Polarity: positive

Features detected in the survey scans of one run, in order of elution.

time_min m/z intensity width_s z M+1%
15.64 535.484 2.3e1 5 - -
15.64 117.960 2.2e1 8 - -
15.64 927.238 2.1e1 3 - -
15.64 112.083 1.7e1 3 - -
15.64 648.621 4.1e1 6 - -
15.64 551.524 3.5e1 3 - -
15.64 615.401 3.4e1 5 - -
15.64 614.544 3.3e1 4 - -
15.64 674.656 2.3e1 4 - -
15.65 429.399 3.8e1 4 - -
15.65 534.494 3.7e1 4 - -
15.65 567.564 3.4e1 8 - -
15.65 115.962 3.3e1 6 - -
15.65 688.651 2.9e1 5 - -
15.65 553.532 2.9e1 4 - -
15.65 316.201 2.4e1 3 - -
15.65 665.651 1.9e1 4 - -
15.65 492.447 1.8e1 13 - -
15.65 467.287 1.7e1 8 - -
15.66 540.531 5.7e1 5 - -
15.66 580.575 5.6e1 10 - -
15.66 522.500 4.0e1 5 - -
15.66 506.464 2.0e1 5 - -
15.66 715.195 1.9e1 5 - -
15.67 636.621 5.1e1 5 1 53
15.67 546.490 3.3e1 5 - -
15.67 146.983 3.0e1 4 - -
15.67 527.518 2.0e1 6 - -
15.67 445.314 2.0e1 11 - -
15.68 582.584 4.2e1 11 - -
15.68 182.959 4.2e1 3 - -
15.68 616.571 3.8e1 4 - -
15.69 552.537 6.8e1 6 - -
15.69 649.616 3.4e1 8 - -
15.69 551.541 2.4e1 5 - -
15.69 568.563 5.7e1 7 - -
15.69 590.550 4.7e1 3 - -
15.69 574.523 3.5e1 14 - -
15.69 633.593 2.8e1 7 - -
15.69 663.444 1.9e1 6 - -
15.69 572.500 1.8e1 5 - -
15.70 564.540 6.1e1 26 - -
15.70 606.579 5.2e1 5 - -
15.70 498.479 3.4e1 4 - -
15.70 600.552 2.7e1 4 - -
15.70 558.491 2.4e1 3 - -
15.70 670.631 2.1e1 5 - -
15.70 465.246 2.0e1 3 - -
15.71 407.324 6.3e1 8 - -
15.71 662.651 4.0e1 10 - -
15.71 663.636 3.2e1 10 - -
15.71 422.312 3.1e1 3 - -
15.71 165.988 2.7e1 6 - -
15.72 622.617 5.0e1 4 - -
15.72 662.636 3.8e1 6 - -
15.72 484.387 3.2e1 5 - -
15.72 656.590 2.3e1 4 - -
15.72 103.960 2.3e1 4 - -
15.72 101.508 2.0e1 11 - -
15.72 927.208 1.7e1 3 - -
15.73 385.337 5.5e1 6 - -
15.73 565.541 4.1e1 4 - -
15.73 603.551 2.7e1 7 - -
15.73 673.633 2.1e1 6 - -
15.73 617.581 1.8e1 4 - -
15.73 716.685 1.7e1 6 - -
15.74 563.526 2.8e1 13 - -
15.74 702.669 2.7e1 4 - -
15.74 689.661 2.2e1 10 - -
15.74 561.506 2.1e1 11 - -
15.74 702.526 1.7e1 5 - -
15.75 595.576 2.9e1 3 - -
15.75 512.508 2.6e1 5 - -
15.75 115.966 2.5e1 8 - -
15.75 715.181 2.4e1 5 - -
15.75 742.678 1.8e1 4 - -
15.75 608.603 5.9e1 10 1 53
15.75 538.528 4.9e1 8 - -
15.75 522.487 4.3e1 6 - -
15.75 607.579 3.3e1 10 - -
15.75 496.472 2.8e1 5 - -
15.75 631.577 2.7e1 8 - -
15.75 520.478 2.6e1 5 - -
15.75 518.450 1.8e1 7 - -
15.76 562.528 5.0e1 10 - -
15.76 637.623 2.8e1 5 - -
15.76 186.976 2.8e1 5 - -
15.76 680.690 1.9e1 4 - -
15.77 648.630 4.1e1 6 - -
15.77 313.253 3.0e1 6 - -
15.77 647.626 2.7e1 5 - -
15.78 337.271 4.4e1 7 - -
15.78 635.612 2.9e1 8 - -
15.78 541.547 2.1e1 5 - -
15.78 380.329 1.9e1 7 - -
15.78 366.269 1.6e1 3 - -
15.79 184.987 7.8e1 4 - -
15.79 608.592 6.4e1 4 - -
15.79 102.127 1.9e1 5 - -
15.80 601.419 2.4e1 4 - -
15.80 927.234 2.3e1 5 - -
15.80 554.552 7.3e1 32 - -
15.80 524.504 5.1e1 12 - -
15.80 674.640 4.0e1 8 - -
15.80 574.533 3.7e1 6 - -
15.80 649.629 3.4e1 3 - -
15.80 633.602 3.2e1 7 - -
15.80 688.657 3.0e1 3 - -
15.80 112.086 1.9e1 10 - -
15.81 562.521 5.3e1 30 - -
15.81 596.592 4.8e1 5 - -
15.81 599.392 3.9e1 5 - -
15.81 337.277 3.7e1 4 - -
15.81 579.554 3.5e1 11 - -
15.81 644.598 3.4e1 5 - -
15.81 512.515 3.0e1 6 - -
15.81 245.878 2.9e1 10 - -
15.81 975.566 2.7e1 3 - -
15.81 617.418 2.2e1 4 - -
15.82 536.512 5.3e1 11 - -
15.82 384.345 5.1e1 9 - -
15.82 540.545 4.9e1 14 - -
15.82 624.635 4.1e1 4 - -
15.82 607.588 3.8e1 5 - -
15.82 535.488 2.6e1 11 - -
15.82 103.957 2.1e1 14 - -
15.83 592.566 7.3e1 13 1 48
15.83 576.544 5.2e1 10 - -
15.83 548.507 4.7e1 3 - -
15.83 508.476 3.0e1 5 - -
15.83 556.574 2.6e1 7 - -
15.83 217.105 1.5e1 7 - -
15.84 354.191 7.4e1 5 - -
15.84 604.561 5.8e1 16 - -
15.84 589.535 3.7e1 10 - -
15.84 223.988 3.0e1 3 - -
15.84 531.271 2.7e1 6 - -
15.84 702.671 2.5e1 5 - -
15.84 250.176 2.3e1 4 - -
15.84 547.472 2.1e1 4 - -
15.85 550.523 6.3e1 6 - -
15.85 652.666 3.7e1 5 - -
15.85 677.667 3.4e1 8 - -
15.85 532.471 3.4e1 6 1 48
15.85 577.535 3.2e1 12 - -
15.85 663.444 2.0e1 7 - -
15.86 602.542 3.8e1 4 - -
15.86 526.525 3.6e1 19 - -
15.86 673.628 3.3e1 14 - -
15.86 534.496 3.3e1 4 - -
15.86 600.533 2.9e1 4 - -
15.86 575.520 2.6e1 5 - -
15.86 681.681 2.2e1 4 - -
15.86 492.443 1.6e1 3 - -
15.86 578.544 6.1e1 4 - -
15.86 648.623 4.7e1 6 - -
15.86 676.659 3.6e1 14 - -
15.86 525.506 2.5e1 3 - -
15.86 142.990 2.3e1 8 - -
15.86 385.344 1.8e1 4 - -
15.87 581.577 4.4e1 15 - -
15.87 141.979 4.2e1 9 - -
15.87 591.558 3.4e1 3 - -
15.88 578.555 6.6e1 18 - -
15.88 552.543 6.6e1 17 1 53
15.88 565.546 3.3e1 3 - -
15.88 549.493 3.3e1 5 - -
15.88 182.964 2.9e1 2 - -
15.88 675.656 2.4e1 8 - -
15.89 596.602 5.3e1 9 - -
15.89 637.626 3.7e1 5 - -
15.89 678.676 3.5e1 3 - -
15.89 617.553 2.6e1 5 - -
15.89 718.669 2.1e1 4 - -
15.89 615.403 1.8e1 5 - -
15.90 608.599 5.4e1 5 - -
15.90 540.533 4.6e1 4 - -
15.90 471.239 3.4e1 10 - -
15.90 666.678 2.8e1 6 - -
15.90 586.523 2.8e1 3 - -
15.90 706.699 2.4e1 7 - -
15.91 620.604 5.9e1 23 - -
15.91 590.547 5.6e1 6 - -
15.91 630.574 4.1e1 9 - -
15.91 712.462 4.0e1 4 - -
15.91 674.648 3.4e1 4 - -
15.91 563.538 3.2e1 6 - -
15.91 560.503 3.2e1 9 - -
15.91 553.551 3.1e1 7 - -
15.91 645.595 3.0e1 8 - -
15.91 223.989 2.8e1 4 - -
15.91 498.492 2.6e1 7 - -
15.91 631.566 2.6e1 5 - -
15.91 112.089 2.1e1 8 - -
15.91 617.406 5.0e1 4 - -
15.91 607.584 3.9e1 14 - -
15.91 629.570 2.8e1 3 - -
15.91 685.593 2.4e1 6 - -
15.91 690.484 1.9e1 4 - -
15.91 730.712 1.6e1 4 - -
